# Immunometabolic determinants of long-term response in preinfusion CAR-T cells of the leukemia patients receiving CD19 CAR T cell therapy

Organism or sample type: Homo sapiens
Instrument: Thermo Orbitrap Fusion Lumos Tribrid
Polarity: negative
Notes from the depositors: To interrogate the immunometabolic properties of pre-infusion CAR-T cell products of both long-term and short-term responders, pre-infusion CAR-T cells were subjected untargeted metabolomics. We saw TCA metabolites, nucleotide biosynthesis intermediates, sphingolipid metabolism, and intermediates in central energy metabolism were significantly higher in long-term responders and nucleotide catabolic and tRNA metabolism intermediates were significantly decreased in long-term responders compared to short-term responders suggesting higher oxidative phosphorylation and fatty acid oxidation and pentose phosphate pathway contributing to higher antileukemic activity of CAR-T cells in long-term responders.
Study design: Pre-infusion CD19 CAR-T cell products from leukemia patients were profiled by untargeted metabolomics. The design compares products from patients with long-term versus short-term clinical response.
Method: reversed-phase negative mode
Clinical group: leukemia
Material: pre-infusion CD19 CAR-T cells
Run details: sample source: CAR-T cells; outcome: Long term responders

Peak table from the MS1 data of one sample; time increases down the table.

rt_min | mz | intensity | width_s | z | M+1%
0.98 | 286.773 | 3.5e5 | 2 | - | -
0.98 | 296.870 | 3.3e5 | 3 | - | -
0.98 | 510.717 | 3.1e5 | 2 | - | -
0.98 | 444.722 | 2.9e5 | 2 | - | -
0.98 | 506.722 | 2.7e5 | 2 | - | -
0.98 | 592.654 | 2.6e5 | 2 | - | -
0.98 | 590.705 | 2.6e5 | 2 | - | -
0.98 | 488.717 | 2.4e5 | 2 | - | -
0.98 | 348.773 | 2.3e5 | 2 | - | -
0.98 | 336.841 | 2.2e5 | 3 | - | -
0.98 | 286.820 | 2.0e5 | 2 | - | -
0.99 | 454.804 | 3.9e5 | 4 | - | -
0.99 | 476.785 | 3.9e5 | 4 | - | -
0.99 | 138.915 | 3.8e5 | 4 | - | -
0.99 | 181.967 | 3.3e5 | 3 | - | -
0.99 | 132.031 | 2.7e5 | 3 | - | -
0.99 | 512.762 | 2.3e5 | 3 | - | -
0.99 | 243.967 | 2.2e5 | 3 | - | -
0.99 | 477.011 | 2.2e5 | 3 | - | -
0.99 | 348.821 | 2.0e5 | 2 | - | -
0.99 | 314.836 | 1.8e5 | 2 | - | -
0.99 | 335.069 | 1.7e5 | 4 | - | -
0.99 | 259.972 | 1.7e5 | 3 | - | -
0.99 | 596.745 | 1.6e5 | 2 | - | -
0.99 | 534.970 | 1.5e5 | 2 | - | -
1.00 | 396.845 | 4.0e5 | 6 | - | -
1.00 | 214.049 | 3.8e5 | 3 | - | -
1.00 | 514.806 | 3.0e5 | 2 | - | -
1.00 | 168.044 | 3.0e5 | 3 | - | -
1.00 | 594.747 | 2.5e5 | 2 | - | -
1.00 | 170.903 | 2.3e5 | 4 | - | -
1.00 | 410.821 | 1.3e5 | 2 | - | -
1.00 | 218.036 | 1.1e5 | 2 | - | -
1.00 | 316.982 | 1.1e5 | 3 | - | -
1.00 | 358.871 | 9.1e4 | 3 | - | -
1.00 | 516.803 | 7.8e4 | 2 | - | -
1.01 | 478.830 | 3.2e5 | 3 | - | -
1.01 | 252.906 | 2.1e5 | 5 | - | -
1.01 | 232.903 | 1.4e5 | 6 | - | -
1.01 | 352.863 | 1.2e5 | 6 | - | -
